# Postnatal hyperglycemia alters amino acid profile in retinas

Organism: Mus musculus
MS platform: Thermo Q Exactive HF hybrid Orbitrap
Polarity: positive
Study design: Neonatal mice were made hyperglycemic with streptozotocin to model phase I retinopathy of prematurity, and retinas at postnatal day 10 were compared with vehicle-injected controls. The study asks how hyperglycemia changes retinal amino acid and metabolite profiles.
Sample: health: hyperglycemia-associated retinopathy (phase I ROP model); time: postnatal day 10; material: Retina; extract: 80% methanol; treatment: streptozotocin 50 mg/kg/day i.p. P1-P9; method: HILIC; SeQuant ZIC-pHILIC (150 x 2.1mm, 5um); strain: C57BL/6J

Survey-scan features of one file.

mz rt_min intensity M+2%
388.2534 3.13 2.5e5 -
361.9853 3.13 2.3e5 -
209.1168 3.13 2.1e5 -
228.1046 3.13 1.3e5 -
402.2051 3.13 1.1e5 -
211.1439 3.13 1.1e5 -
122.0966 3.13 9.4e4 -
412.3054 3.13 8.7e4 -
288.1437 3.13 8.1e4 -
218.1316 3.13 7.4e4 -
133.0794 3.13 6.7e4 -
223.1539 3.13 6.6e4 -
224.0733 3.13 6.2e4 -
126.0915 3.13 6.0e4 -
283.0401 3.13 5.3e4 -
414.3209 3.13 5.0e4 -
158.0962 3.13 4.5e4 -
146.1174 3.13 4.1e4 -
204.1595 3.13 4.1e4 -
229.1178 3.13 3.9e4 -
199.0534 3.13 3.8e4 -
533.3253 3.15 3.0e5 -
224.1276 3.15 1.9e5 -
164.0738 3.15 1.5e5 -
342.2634 3.15 1.4e5 -
227.1272 3.15 1.4e5 -
182.0810 3.15 1.1e5 -
136.0868 3.15 1.0e5 -
203.1389 3.15 8.5e4 -
135.1016 3.15 7.9e4 -
142.1225 3.15 7.6e4 -
371.2281 3.15 7.0e4 -
117.0912 3.15 6.9e4 -
260.1423 3.15 6.7e4 -
194.0964 3.15 6.1e4 -
244.1542 3.15 6.1e4 -
256.0961 3.15 6.1e4 -
247.1535 3.15 5.9e4 -
123.1170 3.15 5.8e4 -
182.0575 3.15 5.8e4 -
229.0858 3.15 4.0e4 -
344.2273 3.17 4.8e5 -
131.1179 3.17 2.1e5 -
145.0429 3.17 1.6e5 -
184.1078 3.17 1.6e5 -
187.1074 3.17 1.4e5 -
134.0965 3.17 1.2e5 -
248.1278 3.17 1.1e5 -
232.1540 3.17 8.6e4 -
165.0310 3.17 7.9e4 -
327.2007 3.17 7.6e4 -
187.0534 3.17 7.3e4 -
114.0553 3.17 6.2e4 -
315.1331 3.17 5.7e4 -
186.0945 3.17 4.9e4 -
376.1287 3.17 4.9e4 -
326.2168 3.17 4.8e4 -
410.2897 3.17 4.7e4 -
157.1222 3.17 4.2e4 -
165.1386 3.17 4.1e4 -
306.1364 3.20 2.0e5 -
142.0975 3.20 1.7e5 -
388.3052 3.20 1.5e5 -
245.1857 3.20 1.2e5 -
383.7336 3.20 1.2e5 -
229.1005 3.20 1.0e5 -
212.1641 3.20 8.6e4 -
169.1334 3.20 6.4e4 -
393.2245 3.20 5.3e4 -
363.9811 3.20 3.9e4 -
313.1754 3.20 3.8e4 -
262.1645 3.22 4.5e5 -
230.1748 3.22 1.2e5 -
190.1435 3.22 1.2e5 -
123.0806 3.22 1.2e5 -
151.1229 3.22 1.1e5 -
284.1461 3.22 1.1e5 -
201.1342 3.22 9.5e4 -
111.1172 3.22 8.7e4 -
243.1443 3.22 6.4e4 -
204.1162 3.22 4.7e4 -
218.0953 3.22 4.6e4 -
316.2478 3.25 4.4e5 -
215.1388 3.25 4.2e5 -
283.1746 3.25 3.5e5 -
384.2739 3.25 2.9e5 -
386.2896 3.25 2.2e5 -
255.0251 3.25 2.0e5 -
172.1330 3.25 1.7e5 -
177.1120 3.25 1.4e5 -
188.0738 3.25 1.4e5 -
158.1175 3.25 1.1e5 -
212.1390 3.25 9.4e4 -
328.2477 3.25 9.1e4 -
215.1277 3.25 8.0e4 -
453.3432 3.25 7.4e4 -
233.1383 3.25 7.4e4 -
198.1122 3.25 6.0e4 -
140.0706 3.25 5.4e4 -
230.1320 3.25 4.8e4 -
226.0528 3.25 4.0e4 -
154.1225 3.25 3.9e4 -
349.2367 3.25 3.7e4 -
358.2584 3.27 4.9e5 -
314.2321 3.27 4.1e5 -
229.1545 3.27 4.0e5 -
111.0808 3.27 3.9e5 -
222.1122 3.27 3.4e5 -
102.0918 3.27 3.2e5 -
167.1065 3.27 2.5e5 -
215.1752 3.27 2.4e5 -
171.1016 3.27 2.3e5 -
233.0952 3.27 2.1e5 -
109.1016 3.27 2.1e5 -
230.1498 3.27 2.0e5 -
107.0496 3.27 2.0e5 -
387.7191 3.27 2.0e5 -
170.1175 3.27 1.9e5 -
216.0688 3.27 1.9e5 -
276.1223 3.27 1.8e5 -
153.0910 3.27 1.7e5 -
185.1171 3.27 1.6e5 -
155.1065 3.27 1.6e5 -
95.0861 3.27 1.6e5 -
204.0687 3.27 1.5e5 -
216.1593 3.27 1.5e5 -
141.0910 3.27 1.5e5 -
184.0604 3.27 1.5e5 -
275.1419 3.27 1.4e5 -
119.0640 3.27 1.4e5 -
197.1170 3.27 1.3e5 -
356.2428 3.27 1.2e5 -
282.1907 3.27 1.2e5 -
143.1067 3.27 1.1e5 -
382.2584 3.27 1.1e5 -
170.0811 3.27 1.0e5 -
264.0221 3.27 9.3e4 -
473.2393 3.27 9.1e4 -
166.0974 3.27 8.8e4 -
549.3203 3.27 8.7e4 -
198.1486 3.27 8.7e4 -
225.9989 3.27 8.3e4 -
290.1593 3.27 8.2e4 -
212.0197 3.27 8.0e4 -
125.0963 3.27 7.9e4 -
232.1002 3.27 7.6e4 -
326.9797 3.27 7.4e4 -
282.1365 3.27 7.3e4 -
173.1284 3.27 7.3e4 -
272.1600 3.27 7.3e4 -
173.1172 3.27 7.2e4 -
212.1278 3.27 7.1e4 -
213.1483 3.27 7.1e4 -
248.0948 3.27 7.0e4 -
226.1436 3.27 7.0e4 -
213.1120 3.27 6.7e4 -
157.0973 3.27 6.6e4 -
260.0949 3.27 6.4e4 -
274.1101 3.27 6.4e4 -
285.1693 3.27 6.1e4 -
154.0862 3.27 5.9e4 -
183.1126 3.27 5.9e4 -
288.0130 3.27 5.7e4 -
267.1585 3.27 5.6e4 -
213.1231 3.27 5.6e4 -
257.1490 3.27 5.5e4 -
196.0966 3.27 5.5e4 -
252.1227 3.27 5.2e4 -
165.0910 3.27 5.2e4 -
101.0602 3.27 5.2e4 -
143.0815 3.27 5.1e4 -
244.0996 3.27 5.0e4 -
195.1013 3.27 4.9e4 -
181.0969 3.27 4.9e4 -
184.1329 3.27 4.5e4 -
107.0859 3.27 4.5e4 -
220.1000 3.27 4.4e4 -
276.1261 3.27 4.3e4 -
152.1069 3.27 4.2e4 -
139.0754 3.27 4.0e4 -
179.1064 3.27 3.9e4 -
228.1595 3.27 3.7e4 -
127.0755 3.27 3.7e4 -
262.1104 3.29 3.6e5 -
120.0810 3.29 2.8e5 -
348.1339 3.29 2.4e5 -
169.0859 3.29 2.3e5 -
166.0862 3.29 2.3e5 -
244.1652 3.29 2.1e5 -
204.1228 3.29 1.9e5 -
260.1389 3.29 1.8e5 -
112.0761 3.29 1.4e5 -
286.2009 3.29 1.3e5 -
231.1701 3.29 1.3e5 -
246.0790 3.29 1.2e5 -
210.1123 3.29 1.1e5 -
216.1340 3.29 9.9e4 -
261.1205 3.29 9.8e4 -
234.1126 3.29 9.6e4 -
220.0966 3.29 8.8e4 -
277.0941 3.29 8.4e4 -
202.1547 3.29 8.2e4 -
402.2122 3.29 8.0e4 -
285.1330 3.29 8.0e4 -
200.0738 3.29 7.3e4 -
186.1123 3.29 6.7e4 -
263.1386 3.29 6.3e4 -
236.1489 3.29 6.3e4 -
216.1227 3.29 5.9e4 -
172.0967 3.29 5.0e4 -
200.1279 3.29 4.3e4 -
122.0273 3.29 4.3e4 -
274.1829 3.29 4.2e4 -
241.1041 3.29 4.1e4 -
284.1850 3.29 4.1e4 -
185.1283 3.32 2.3e5 -
307.1147 3.32 1.3e5 -
98.0718 3.32 1.2e5 -
228.1228 3.32 6.9e4 -
250.1103 3.32 4.3e4 -
212.0387 3.32 4.0e4 -
173.0743 3.35 4.6e5 -
330.2270 3.35 3.1e5 -
279.1370 3.35 5.3e4 -
150.0549 3.35 4.3e4 -
276.1073 3.37 7.1e4 -
125.0711 3.42 1.6e5 -
152.1280 3.42 1.3e5 -
174.1487 3.44 2.4e5 -
212.1489 3.44 1.2e5 -
142.0863 3.44 9.4e4 -
165.0480 3.44 7.2e4 -
143.0865 3.44 6.7e4 -
296.1349 3.44 4.6e4 -
148.0391 3.44 3.8e4 -
197.0805 3.44 3.8e4 -
235.1075 3.44 3.7e4 -
157.1698 3.46 1.3e5 -
184.1442 3.46 1.2e5 -
105.0427 3.46 8.8e4 -
256.0584 3.46 6.4e4 -
113.1077 3.46 4.6e4 -
106.9720 3.46 3.9e4 -
359.1496 3.46 3.7e4 -
174.1123 3.49 3.4e5 -
215.0699 3.49 7.1e4 -
103.0870 3.51 2.1e5 -
234.9174 3.51 7.2e4 -
156.1018 3.53 2.9e5 -
190.0529 3.53 1.0e5 -
195.0583 3.53 8.2e4 -
97.0765 3.53 5.4e4 -
76.0400 3.53 4.3e4 -
124.0759 3.53 3.7e4 -
152.0163 3.55 1.2e5 -
267.1446 3.55 6.0e4 -
166.0653 3.57 4.6e5 -
162.0951 3.57 5.8e4 -
176.0705 3.57 5.2e4 -
236.0913 3.59 1.7e5 -
222.0523 3.59 9.7e4 -
168.0687 3.59 3.6e4 -
198.0523 3.61 4.5e5 -
227.1750 3.61 9.6e4 -
154.0973 3.61 4.6e4 -
218.0955 3.66 7.0e4 -
260.1852 3.68 4.6e5 -
221.0500 3.68 1.0e5 -
145.0317 3.68 9.5e4 -
115.0756 3.68 7.5e4 -
146.0811 3.70 1.3e5 -
168.9458 3.70 1.2e5 -
167.9935 3.75 3.0e5 7
176.0850 3.75 9.3e4 -
110.0604 3.77 6.2e4 -
116.0531 3.79 7.5e4 -
162.0211 3.81 5.6e4 -
120.0558 3.83 1.7e5 -
170.0922 3.83 4.0e4 -
221.1688 3.88 1.3e5 -
222.1076 3.88 5.9e4 -
151.0964 3.92 2.8e5 -
151.0323 3.92 2.3e5 -
168.1229 3.92 1.5e5 -
282.1096 3.92 4.9e4 -
221.1710 3.94 9.9e4 -
221.0521 3.94 9.6e4 -
162.0962 3.94 4.1e4 -
180.1016 3.94 4.0e4 -
162.0215 3.94 3.9e4 -
144.9504 3.99 3.7e4 -
133.0971 4.01 9.3e4 -
127.0867 4.04 2.3e5 -
233.9144 4.04 1.7e5 -
235.9126 4.04 1.4e5 24
175.1075 4.04 1.0e5 -
144.1018 4.04 6.7e4 -
402.0701 4.04 4.4e4 -
136.0617 4.06 4.7e5 -
183.1125 4.06 1.1e5 -
134.0811 4.06 8.6e4 -
103.9556 4.06 3.7e4 -
86.0606 4.08 4.3e5 -
129.0660 4.08 7.8e4 -
298.1913 4.08 5.1e4 -
132.9646 4.08 3.9e4 -
130.9665 4.11 7.9e4 -
73.0767 4.13 8.1e4 -
131.0549 4.13 7.2e4 -
144.0654 4.15 1.4e5 -
509.1844 4.15 4.3e4 -
327.0076 4.15 3.7e4 -
142.0974 4.17 8.7e4 -
299.0940 4.17 7.8e4 -
193.0720 4.17 5.1e4 -
180.0443 4.17 4.5e4 -
222.0791 4.17 4.5e4 -
118.0865 4.20 3.7e5 -
172.1077 4.20 2.6e5 -
261.1884 4.20 6.2e4 -
298.1879 4.20 5.1e4 -
152.0703 4.20 4.9e4 -
178.0288 4.20 4.7e4 -
224.1488 4.22 5.3e4 -
300.1031 4.22 4.2e4 -
80.0501 4.24 1.9e5 -
194.0809 4.24 1.8e5 -
131.0540 4.24 1.1e5 -
237.0721 4.24 4.8e4 -
79.0418 4.26 1.3e5 -
114.0553 4.26 9.0e4 -
131.1092 4.26 6.8e4 -
132.0784 4.26 5.7e4 -
72.0450 4.28 1.0e5 -
123.4334 4.28 8.4e4 -
256.0631 4.28 4.9e4 -
159.0762 4.28 3.9e4 -
89.0865 4.31 4.0e4 -
123.0056 4.33 3.7e5 -
211.1185 4.33 1.1e5 -
202.1182 4.33 6.9e4 -
113.0713 4.35 7.1e4 -
628.3173 4.35 4.7e4 -
218.1535 4.35 3.8e4 -
96.0449 4.38 3.4e5 -
287.0609 4.38 3.2e5 -
154.0860 4.38 1.7e5 -
461.6183 4.38 5.1e4 -
904.7635 4.38 4.3e4 -
170.1172 4.38 4.2e4 -
78.0339 4.38 4.2e4 -
79.0419 4.40 2.0e5 -
476.1672 4.40 1.5e5 -
277.1178 4.40 6.0e4 -
327.0534 4.40 5.9e4 -
226.1911 4.40 4.9e4 -
115.4027 4.40 4.5e4 -
157.0772 4.40 3.9e4 -
265.0790 4.42 2.9e5 -
243.0971 4.42 1.4e5 -
123.4312 4.42 9.2e4 -
128.0535 4.42 6.2e4 -
186.9352 4.42 4.2e4 -
124.0830 4.44 2.9e5 -
165.0850 4.44 1.4e5 -
904.7732 4.44 5.9e4 -
120.0657 4.44 4.4e4 -
279.2507 4.44 4.3e4 -
88.3556 4.44 3.8e4 -
222.7954 4.46 1.1e5 -
226.0032 4.46 8.5e4 -
353.4260 4.46 5.7e4 -
142.0496 4.46 5.5e4 -
327.0075 4.46 4.5e4 -
349.0611 4.46 4.5e4 -
279.0930 4.46 4.0e4 -
96.0449 4.48 3.4e5 -
216.7266 4.48 2.3e5 -
122.6785 4.48 1.5e5 -
123.4332 4.48 1.3e5 -
122.6806 4.48 1.0e5 -
177.0656 4.51 1.9e5 -
230.1495 4.51 4.2e4 -
175.0475 4.53 4.8e5 -
258.1695 4.53 6.5e4 -
81.0534 4.53 4.5e4 -
226.1937 4.53 4.5e4 -
115.4037 4.53 4.1e4 -
123.1293 4.55 4.7e5 -
97.0401 4.55 1.3e5 -
79.0419 4.57 1.2e5 -
149.0403 4.57 6.1e4 -
123.4340 4.59 6.7e4 -
162.0579 4.59 3.9e4 -
329.0046 4.59 3.7e4 -
304.2113 4.61 4.6e5 -
172.0965 4.61 2.6e5 -
154.0496 4.61 2.5e5 -
136.0391 4.61 1.8e5 -
102.0553 4.61 7.2e4 -
